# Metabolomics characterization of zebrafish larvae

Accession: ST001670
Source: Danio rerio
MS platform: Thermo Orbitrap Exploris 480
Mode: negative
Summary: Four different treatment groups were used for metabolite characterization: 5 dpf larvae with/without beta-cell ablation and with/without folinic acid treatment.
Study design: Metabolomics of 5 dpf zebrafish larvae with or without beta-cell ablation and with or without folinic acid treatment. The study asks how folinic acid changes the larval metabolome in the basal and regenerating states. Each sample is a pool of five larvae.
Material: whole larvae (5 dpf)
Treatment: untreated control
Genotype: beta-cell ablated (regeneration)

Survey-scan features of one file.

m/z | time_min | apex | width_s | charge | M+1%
153.982 | 2.21 | 2.0e5 | 8 | - | -
346.133 | 2.21 | 1.5e5 | 10 | - | -
365.269 | 2.21 | 1.4e5 | 5 | - | -
383.280 | 2.21 | 1.3e5 | 3 | - | -
281.212 | 2.21 | 1.2e5 | 6 | - | -
355.264 | 2.21 | 9.9e4 | 10 | - | -
260.096 | 2.21 | 8.3e4 | 8 | - | -
106.986 | 2.21 | 7.7e4 | 8 | - | -
215.129 | 2.21 | 7.4e4 | 9 | - | -
605.374 | 2.21 | 5.9e4 | 5 | - | -
360.148 | 2.21 | 5.1e4 | 6 | - | -
227.997 | 2.22 | 5.5e5 | 5 | - | -
189.052 | 2.22 | 4.0e5 | 5 | - | -
260.060 | 2.22 | 3.8e5 | 5 | - | -
185.155 | 2.22 | 2.1e5 | 7 | - | -
388.156 | 2.22 | 1.9e5 | 7 | - | -
389.068 | 2.22 | 1.9e5 | 5 | - | -
257.176 | 2.22 | 1.7e5 | 8 | - | -
307.954 | 2.22 | 1.5e5 | 5 | - | -
180.034 | 2.22 | 1.3e5 | 6 | - | -
141.017 | 2.22 | 1.2e5 | 7 | - | -
309.207 | 2.22 | 1.2e5 | 10 | - | -
366.156 | 2.22 | 1.1e5 | 4 | - | -
253.181 | 2.22 | 1.1e5 | 9 | - | -
309.041 | 2.22 | 9.8e4 | 5 | - | -
417.159 | 2.22 | 9.2e4 | 5 | - | -
162.982 | 2.22 | 8.5e4 | 16 | - | -
114.934 | 2.22 | 7.8e4 | 16 | - | -
443.264 | 2.22 | 7.7e4 | 5 | - | -
137.892 | 2.22 | 7.7e4 | 17 | - | -
484.237 | 2.22 | 6.4e4 | 9 | - | -
305.249 | 2.24 | 2.8e5 | 10 | - | -
350.161 | 2.24 | 2.1e5 | 7 | - | -
215.165 | 2.24 | 2.0e5 | 6 | - | -
267.197 | 2.24 | 1.7e5 | 8 | - | -
370.133 | 2.24 | 1.5e5 | 5 | - | -
321.063 | 2.24 | 1.0e5 | 6 | - | -
297.207 | 2.24 | 1.0e5 | 7 | - | -
251.165 | 2.24 | 9.7e4 | 10 | - | -
353.161 | 2.24 | 8.4e4 | 6 | - | -
194.046 | 2.24 | 7.6e4 | 4 | - | -
246.008 | 2.24 | 6.5e4 | 3 | - | -
434.266 | 2.25 | 5.4e5 | 5 | 1 | 28
164.074 | 2.25 | 4.3e5 | 8 | - | -
431.265 | 2.25 | 4.1e5 | 8 | 1 | 25
225.150 | 2.25 | 3.4e5 | 7 | 1 | 25
236.096 | 2.25 | 2.9e5 | 6 | - | -
256.065 | 2.25 | 2.8e5 | 4 | - | -
207.139 | 2.25 | 2.8e5 | 7 | - | -
351.221 | 2.25 | 2.4e5 | 6 | - | -
793.503 | 2.25 | 2.4e5 | 9 | 1 | 63
264.091 | 2.25 | 2.0e5 | 5 | - | -
267.160 | 2.25 | 1.8e5 | 10 | - | -
246.081 | 2.25 | 1.7e5 | 9 | - | -
399.007 | 2.25 | 1.7e5 | 6 | - | -
100.934 | 2.25 | 1.6e5 | 12 | - | -
306.138 | 2.25 | 1.6e5 | 6 | - | -
267.233 | 2.25 | 1.5e5 | 12 | - | -
392.211 | 2.25 | 1.4e5 | 9 | - | -
403.066 | 2.25 | 1.3e5 | 5 | - | -
164.035 | 2.25 | 1.3e5 | 3 | - | -
144.923 | 2.25 | 1.3e5 | 12 | - | -
621.401 | 2.25 | 1.3e5 | 8 | - | -
289.181 | 2.25 | 1.2e5 | 6 | - | -
376.054 | 2.25 | 1.1e5 | 5 | - | -
239.165 | 2.25 | 8.2e4 | 10 | - | -
519.202 | 2.25 | 8.1e4 | 7 | - | -
257.155 | 2.25 | 7.9e4 | 4 | - | -
769.499 | 2.25 | 7.3e4 | 14 | - | -
202.091 | 2.25 | 7.1e4 | 18 | - | -
331.191 | 2.25 | 6.9e4 | 5 | - | -
315.197 | 2.26 | 5.4e5 | 5 | 1 | 23
356.171 | 2.26 | 5.3e5 | 5 | 1 | 34
197.097 | 2.26 | 3.9e5 | 5 | - | -
115.004 | 2.26 | 2.8e5 | 5 | - | -
366.192 | 2.26 | 2.7e5 | 6 | 1 | 24
630.486 | 2.26 | 2.5e5 | 5 | - | -
221.082 | 2.26 | 2.4e5 | 5 | - | -
307.155 | 2.26 | 2.2e5 | 6 | - | -
307.192 | 2.26 | 2.1e5 | 6 | - | -
301.238 | 2.26 | 2.0e5 | 10 | - | -
177.092 | 2.26 | 1.5e5 | 7 | - | -
359.167 | 2.26 | 1.4e5 | 8 | - | -
599.287 | 2.26 | 1.3e5 | 5 | - | -
285.126 | 2.26 | 1.0e5 | 7 | - | -
668.401 | 2.26 | 9.3e4 | 3 | - | -
149.995 | 2.26 | 8.1e4 | 25 | - | -
402.006 | 2.26 | 7.6e4 | 4 | - | -
327.219 | 2.26 | 7.4e4 | 22 | - | -
283.255 | 2.26 | 7.2e4 | 21 | - | -
211.134 | 2.27 | 4.3e5 | 6 | 1 | 17
233.155 | 2.27 | 3.7e5 | 7 | 1 | 24
317.212 | 2.27 | 2.9e5 | 8 | 1 | 18
290.050 | 2.27 | 2.8e5 | 5 | - | -
241.108 | 2.27 | 2.7e5 | 7 | - | -
440.211 | 2.27 | 2.4e5 | 11 | - | -
293.049 | 2.27 | 2.3e5 | 5 | - | -
371.066 | 2.27 | 2.1e5 | 5 | - | -
132.827 | 2.27 | 1.9e5 | 5 | - | -
129.019 | 2.27 | 1.6e5 | 7 | - | -
209.097 | 2.27 | 1.5e5 | 7 | - | -
613.303 | 2.27 | 1.4e5 | 3 | - | -
210.150 | 2.27 | 1.4e5 | 4 | - | -
339.181 | 2.27 | 1.4e5 | 6 | - | -
247.134 | 2.27 | 1.4e5 | 7 | - | -
327.181 | 2.27 | 1.4e5 | 5 | - | -
631.225 | 2.27 | 1.2e5 | 4 | - | -
243.160 | 2.27 | 1.2e5 | 6 | - | -
429.249 | 2.27 | 1.2e5 | 11 | - | -
299.186 | 2.27 | 1.1e5 | 8 | - | -
91.022 | 2.27 | 9.2e4 | 4 | - | -
261.149 | 2.27 | 8.9e4 | 6 | - | -
132.823 | 2.27 | 8.5e4 | 4 | - | -
311.151 | 2.27 | 8.2e4 | 23 | - | -
276.161 | 2.27 | 8.1e4 | 5 | - | -
390.196 | 2.27 | 6.9e4 | 14 | - | -
166.040 | 2.28 | 2.7e5 | 4 | - | -
191.108 | 2.28 | 2.5e5 | 15 | - | -
295.155 | 2.28 | 2.5e5 | 7 | - | -
225.025 | 2.28 | 1.8e5 | 5 | - | -
530.287 | 2.28 | 1.6e5 | 17 | - | -
149.010 | 2.28 | 1.6e5 | 7 | - | -
282.066 | 2.28 | 1.4e5 | 7 | - | -
80.002 | 2.28 | 1.2e5 | 10 | - | -
213.092 | 2.28 | 1.2e5 | 5 | - | -
235.170 | 2.28 | 1.1e5 | 14 | - | -
324.181 | 2.28 | 9.0e4 | 7 | - | -
277.145 | 2.28 | 8.7e4 | 7 | - | -
225.056 | 2.28 | 8.7e4 | 4 | - | -
152.035 | 2.28 | 8.3e4 | 5 | - | -
352.177 | 2.28 | 6.4e4 | 7 | - | -
235.134 | 2.28 | 6.0e4 | 7 | - | -
819.516 | 2.28 | 5.3e4 | 7 | - | -
388.180 | 2.29 | 4.9e5 | 7 | 1 | 28
403.234 | 2.29 | 4.8e5 | 8 | - | -
241.057 | 2.29 | 4.6e5 | 8 | - | -
227.165 | 2.29 | 4.3e5 | 10 | - | -
279.160 | 2.29 | 4.2e5 | 7 | 1 | 21
216.562 | 2.29 | 3.9e5 | 5 | 2 | 16
211.098 | 2.29 | 3.6e5 | 10 | - | -
193.087 | 2.29 | 3.0e5 | 8 | - | -
297.171 | 2.29 | 2.7e5 | 10 | - | -
616.277 | 2.29 | 2.7e5 | 5 | - | -
269.176 | 2.29 | 2.7e5 | 8 | - | -
224.027 | 2.29 | 2.4e5 | 12 | - | -
151.113 | 2.29 | 2.3e5 | 5 | - | -
447.064 | 2.29 | 1.9e5 | 7 | 1 | 41
153.128 | 2.29 | 1.8e5 | 4 | - | -
369.191 | 2.29 | 1.6e5 | 6 | - | -
374.045 | 2.29 | 1.4e5 | 7 | - | -
257.212 | 2.29 | 1.3e5 | 7 | - | -
372.167 | 2.29 | 1.3e5 | 4 | - | -
179.108 | 2.29 | 1.2e5 | 2 | - | -
315.058 | 2.29 | 1.0e5 | 6 | - | -
229.144 | 2.29 | 1.0e5 | 11 | - | -
237.150 | 2.29 | 9.3e4 | 7 | - | -
302.088 | 2.29 | 9.2e4 | 4 | - | -
267.102 | 2.29 | 8.7e4 | 5 | - | -
528.070 | 2.29 | 8.2e4 | 4 | - | -
167.108 | 2.29 | 8.0e4 | 3 | - | -
266.070 | 2.29 | 8.0e4 | 5 | - | -
543.262 | 2.29 | 7.6e4 | 3 | - | -
333.207 | 2.29 | 7.4e4 | 14 | - | -
285.065 | 2.29 | 6.6e4 | 5 | - | -
97.611 | 2.29 | 6.5e4 | 7 | - | -
607.385 | 2.29 | 6.1e4 | 3 | - | -
419.051 | 2.29 | 5.8e4 | 3 | - | -
146.035 | 2.29 | 5.7e4 | 18 | - | -
283.109 | 2.30 | 4.8e5 | 6 | 1 | 18
88.004 | 2.30 | 4.3e5 | 67 | - | -
234.081 | 2.30 | 3.1e5 | 8 | - | -
173.495 | 2.30 | 3.0e5 | 5 | - | -
195.103 | 2.30 | 1.5e5 | 6 | - | -
220.088 | 2.30 | 1.4e5 | 6 | - | -
206.155 | 2.30 | 1.3e5 | 4 | - | -
315.012 | 2.30 | 1.2e5 | 5 | - | -
179.071 | 2.30 | 1.1e5 | 6 | - | -
162.914 | 2.30 | 1.0e5 | 7 | - | -
219.103 | 2.30 | 8.2e4 | 6 | - | -
667.087 | 2.30 | 7.6e4 | 24 | - | -
312.190 | 2.30 | 7.4e4 | 9 | - | -
623.415 | 2.30 | 5.8e4 | 6 | - | -
347.997 | 2.31 | 4.9e5 | 4 | - | -
79.030 | 2.31 | 4.3e5 | 38 | - | -
146.966 | 2.31 | 3.0e5 | 5 | - | -
253.087 | 2.31 | 2.5e5 | 12 | - | -
110.976 | 2.31 | 2.4e5 | 5 | - | -
324.255 | 2.31 | 1.7e5 | 13 | - | -
415.234 | 2.31 | 1.5e5 | 7 | - | -
248.166 | 2.31 | 1.4e5 | 5 | - | -
554.203 | 2.31 | 8.9e4 | 7 | - | -
267.071 | 2.31 | 7.3e4 | 5 | - | -
199.098 | 2.31 | 6.3e4 | 10 | - | -
444.206 | 2.31 | 5.9e4 | 5 | - | -
466.229 | 2.31 | 5.8e4 | 6 | - | -
254.049 | 2.33 | 4.9e5 | 5 | 1 | 14
332.038 | 2.33 | 4.1e5 | 5 | - | -
448.174 | 2.33 | 3.3e5 | 5 | 1 | 20
138.020 | 2.33 | 1.5e5 | 6 | - | -
445.199 | 2.33 | 1.3e5 | 7 | - | -
221.118 | 2.33 | 1.2e5 | 5 | - | -
280.122 | 2.33 | 7.7e4 | 10 | - | -
267.124 | 2.33 | 5.4e4 | 9 | - | -
241.145 | 2.34 | 4.8e5 | 10 | 1 | 19
373.045 | 2.34 | 3.8e5 | 7 | - | -
169.087 | 2.34 | 3.5e5 | 8 | - | -
431.184 | 2.34 | 2.9e5 | 5 | - | -
199.134 | 2.34 | 2.5e5 | 13 | - | -
188.952 | 2.34 | 1.0e5 | 9 | - | -
196.134 | 2.34 | 9.3e4 | 4 | - | -
371.244 | 2.34 | 8.7e4 | 5 | - | -
330.138 | 2.34 | 8.4e4 | 5 | - | -
483.273 | 2.34 | 7.2e4 | 4 | - | -
97.723 | 2.34 | 7.1e4 | 3 | - | -
285.171 | 2.34 | 6.4e4 | 16 | - | -
284.150 | 2.34 | 6.1e4 | 7 | - | -
316.140 | 2.34 | 6.0e4 | 5 | - | -
249.088 | 2.35 | 3.4e5 | 5 | 1 | 14
243.197 | 2.35 | 2.8e5 | 5 | - | -
97.612 | 2.35 | 2.0e5 | 7 | - | -
215.346 | 2.35 | 1.5e5 | 5 | - | -
299.223 | 2.35 | 1.3e5 | 7 | - | -
337.250 | 2.35 | 1.3e5 | 7 | - | -
336.148 | 2.35 | 1.3e5 | 6 | - | -
182.046 | 2.35 | 1.1e5 | 5 | - | -
315.254 | 2.35 | 1.1e5 | 8 | - | -
155.071 | 2.35 | 1.0e5 | 10 | - | -
452.214 | 2.35 | 1.0e5 | 6 | - | -
158.994 | 2.35 | 8.3e4 | 5 | - | -
268.155 | 2.35 | 8.3e4 | 8 | - | -
149.024 | 2.35 | 7.5e4 | 6 | - | -
172.958 | 2.35 | 6.9e4 | 12 | - | -
226.145 | 2.35 | 6.0e4 | 5 | - | -
852.482 | 2.36 | 3.8e5 | 6 | 1 | 53
300.055 | 2.36 | 2.8e5 | 5 | - | -
784.633 | 2.36 | 1.0e5 | 9 | - | -
190.949 | 2.36 | 7.5e4 | 12 | - | -
323.022 | 2.36 | 6.3e4 | 5 | - | -
217.145 | 2.36 | 6.3e4 | 3 | - | -
157.087 | 2.36 | 5.9e4 | 10 | - | -
444.188 | 2.37 | 4.1e5 | 5 | - | -
192.067 | 2.37 | 3.7e5 | 5 | - | -
252.088 | 2.37 | 1.8e5 | 5 | - | -
263.023 | 2.37 | 1.6e5 | 5 | - | -
395.244 | 2.37 | 7.1e4 | 4 | - | -
216.031 | 2.38 | 2.3e5 | 5 | - | -
202.066 | 2.38 | 6.1e4 | 5 | - | -
756.611 | 2.39 | 5.4e5 | 12 | - | -
220.065 | 2.39 | 4.1e5 | 6 | - | -
755.607 | 2.39 | 2.8e5 | 10 | - | -
328.043 | 2.39 | 2.7e5 | 5 | - | -
785.637 | 2.39 | 1.7e5 | 10 | - | -
854.493 | 2.39 | 1.5e5 | 5 | - | -
187.134 | 2.39 | 1.4e5 | 5 | - | -
719.465 | 2.39 | 1.3e5 | 14 | - | -
401.218 | 2.39 | 1.2e5 | 10 | - | -
208.047 | 2.39 | 1.2e5 | 5 | - | -
225.008 | 2.39 | 1.2e5 | 11 | - | -
300.026 | 2.39 | 9.0e4 | 5 | - | -
271.155 | 2.39 | 9.0e4 | 9 | - | -
178.051 | 2.39 | 8.4e4 | 7 | - | -
249.023 | 2.39 | 7.8e4 | 5 | - | -
211.046 | 2.39 | 7.2e4 | 5 | - | -
173.025 | 2.39 | 6.9e4 | 5 | - | -
156.060 | 2.39 | 6.7e4 | 5 | - | -
186.544 | 2.39 | 6.7e4 | 3 | - | -
215.129 | 2.39 | 6.5e4 | 7 | - | -
287.045 | 2.39 | 6.5e4 | 4 | - | -
97.836 | 2.39 | 5.2e4 | 5 | - | -
135.045 | 2.39 | 4.9e4 | 5 | - | -
299.027 | 2.41 | 4.7e5 | 5 | - | -
215.020 | 2.41 | 4.6e5 | 76 | - | -
285.207 | 2.41 | 4.2e5 | 6 | 1 | 19
209.554 | 2.41 | 3.9e5 | 5 | 2 | 21
241.039 | 2.41 | 3.5e5 | 4 | - | -
306.138 | 2.41 | 2.9e5 | 7 | - | -
269.249 | 2.41 | 2.8e5 | 20 | - | -
255.160 | 2.41 | 2.6e5 | 10 | 1 | 15
503.208 | 2.41 | 2.6e5 | 5 | 1 | 32
364.180 | 2.41 | 1.9e5 | 7 | - | -
417.228 | 2.41 | 1.8e5 | 4 | - | -
795.517 | 2.41 | 1.6e5 | 9 | - | -
397.187 | 2.41 | 1.5e5 | 3 | - | -
225.062 | 2.41 | 1.4e5 | 4 | - | -
444.276 | 2.41 | 1.4e5 | 8 | 1 | 41
307.264 | 2.41 | 1.3e5 | 16 | - | -
754.604 | 2.41 | 1.3e5 | 7 | - | -
378.196 | 2.41 | 1.0e5 | 7 | - | -
229.181 | 2.41 | 1.0e5 | 6 | - | -
334.133 | 2.41 | 1.0e5 | 11 | - | -
387.203 | 2.41 | 9.9e4 | 7 | - | -
771.518 | 2.41 | 9.7e4 | 8 | - | -
745.504 | 2.41 | 9.5e4 | 5 | - | -
253.075 | 2.41 | 9.5e4 | 7 | - | -
400.144 | 2.41 | 9.4e4 | 4 | - | -
420.116 | 2.41 | 8.4e4 | 4 | - | -
182.119 | 2.41 | 8.1e4 | 4 | - | -
479.160 | 2.41 | 7.1e4 | 6 | - | -
169.048 | 2.41 | 6.2e4 | 3 | - | -
458.222 | 2.41 | 6.1e4 | 9 | - | -
301.024 | 2.41 | 6.1e4 | 3 | - | -
783.630 | 2.41 | 5.7e4 | 7 | - | -
121.097 | 2.41 | 5.5e4 | 5 | - | -
447.275 | 2.41 | 5.3e4 | 4 | - | -
253.108 | 2.41 | 5.1e4 | 6 | - | -
294.138 | 2.42 | 4.6e5 | 5 | - | -
308.154 | 2.42 | 3.3e5 | 9 | 1 | 15
144.046 | 2.42 | 3.3e5 | 5 | - | -
354.059 | 2.42 | 1.5e5 | 4 | - | -
830.497 | 2.42 | 1.1e5 | 7 | - | -
164.035 | 2.42 | 1.0e5 | 5 | - | -
240.045 | 2.42 | 9.5e4 | 5 | - | -
223.077 | 2.42 | 9.1e4 | 5 | - | -
380.033 | 2.42 | 8.0e4 | 5 | - | -
318.174 | 2.42 | 6.8e4 | 4 | - | -
357.280 | 2.42 | 6.5e4 | 10 | - | -
357.229 | 2.42 | 6.3e4 | 3 | - | -
146.908 | 2.42 | 4.9e4 | 6 | - | -
150.002 | 2.43 | 1.5e5 | 7 | - | -
318.022 | 2.44 | 3.5e5 | 5 | - | -
133.992 | 2.44 | 3.4e5 | 6 | - | -
154.991 | 2.44 | 3.4e5 | 5 | - | -
146.025 | 2.44 | 2.4e5 | 7 | - | -
231.008 | 2.44 | 1.7e5 | 14 | - | -
123.902 | 2.44 | 1.1e5 | 5 | - | -
144.923 | 2.44 | 6.4e4 | 7 | - | -
327.959 | 2.44 | 5.8e4 | 4 | - | -
161.894 | 2.44 | 5.0e4 | 3 | - | -
156.988 | 2.45 | 1.1e5 | 5 | - | -
209.082 | 2.45 | 5.9e4 | 3 | - | -
375.202 | 2.46 | 4.3e5 | 8 | 1 | 22
206.155 | 2.46 | 1.8e5 | 5 | - | -
422.076 | 2.46 | 1.4e5 | 5 | - | -
201.113 | 2.46 | 1.3e5 | 5 | - | -
254.096 | 2.46 | 8.7e4 | 4 | - | -
444.081 | 2.46 | 8.0e4 | 6 | - | -
489.192 | 2.46 | 7.5e4 | 7 | - | -
214.029 | 2.47 | 4.6e5 | 6 | - | -
311.071 | 2.47 | 3.5e5 | 5 | 1 | 14
281.060 | 2.47 | 2.9e5 | 4 | - | -
425.182 | 2.47 | 1.9e5 | 5 | 1 | 21
281.097 | 2.47 | 1.2e5 | 4 | - | -
279.042 | 2.47 | 1.1e5 | 3 | - | -
129.092 | 2.47 | 1.0e5 | 5 | - | -
395.207 | 2.47 | 8.4e4 | 4 | - | -
409.236 | 2.47 | 7.0e4 | 5 | - | -
357.222 | 2.47 | 5.8e4 | 4 | - | -
561.380 | 2.47 | 5.1e4 | 6 | - | -
255.242 | 2.47 | 5.1e4 | 6 | - | -
535.198 | 2.47 | 5.1e4 | 4 | - | -
498.290 | 2.48 | 4.2e5 | 5 | 1 | 25
407.274 | 2.48 | 2.1e5 | 5 | - | -
362.164 | 2.48 | 2.0e5 | 3 | - | -
780.481 | 2.48 | 1.9e5 | 5 | 1 | 48
250.959 | 2.48 | 1.8e5 | 4 | - | -
505.187 | 2.48 | 1.7e5 | 5 | - | -
135.895 | 2.48 | 1.6e5 | 16 | - | -
272.060 | 2.48 | 1.3e5 | 5 | - | -
270.207 | 2.48 | 1.1e5 | 5 | - | -
89.612 | 2.48 | 1.1e5 | 3 | - | -
790.502 | 2.48 | 1.1e5 | 7 | - | -
373.187 | 2.48 | 1.0e5 | 5 | - | -
796.521 | 2.48 | 7.7e4 | 10 | - | -
396.275 | 2.48 | 6.3e4 | 5 | - | -
99.023 | 2.48 | 5.6e4 | 12 | - | -
118.016 | 2.48 | 5.6e4 | 5 | - | -
152.033 | 2.50 | 4.6e5 | 5 | 1 | 15
215.165 | 2.50 | 2.5e5 | 5 | - | -
363.992 | 2.50 | 1.8e5 | 5 | - | -
118.043 | 2.50 | 1.6e5 | 5 | - | -
211.055 | 2.50 | 1.2e5 | 5 | - | -
163.986 | 2.50 | 1.2e5 | 3 | - | -
433.289 | 2.50 | 9.0e4 | 5 | - | -
132.900 | 2.50 | 8.9e4 | 15 | - | -
141.924 | 2.50 | 8.0e4 | 5 | - | -
284.035 | 2.50 | 6.4e4 | 9 | - | -
156.895 | 2.50 | 6.1e4 | 24 | - | -
100.961 | 2.50 | 5.8e4 | 14 | - | -
772.521 | 2.50 | 5.3e4 | 7 | - | -
126.905 | 2.50 | 5.3e4 | 10 | - | -
145.050 | 2.50 | 4.9e4 | 9 | - | -
152.030 | 2.51 | 3.8e5 | 6 | 1 | 18
343.213 | 2.51 | 2.4e5 | 5 | - | -
302.070 | 2.51 | 2.3e5 | 5 | - | -
255.081 | 2.51 | 2.2e5 | 7 | - | -
92.051 | 2.51 | 1.7e5 | 5 | - | -
96.960 | 2.51 | 8.9e4 | 5 | - | -
230.983 | 2.51 | 8.5e4 | 3 | - | -
278.107 | 2.51 | 8.1e4 | 9 | - | -
152.002 | 2.51 | 8.1e4 | 4 | - | -
393.312 | 2.51 | 6.7e4 | 8 | - | -
287.223 | 2.51 | 6.3e4 | 11 | - | -
769.623 | 2.51 | 5.0e4 | 6 | - | -
773.529 | 2.51 | 5.0e4 | 4 | - | -
365.163 | 2.51 | 4.9e4 | 5 | - | -
224.804 | 2.51 | 4.8e4 | 11 | - | -
833.516 | 2.52 | 4.5e5 | 7 | - | -
211.098 | 2.52 | 4.4e5 | 4 | - | -
271.192 | 2.52 | 3.0e5 | 5 | 1 | 16
772.633 | 2.52 | 2.9e5 | 10 | - | -
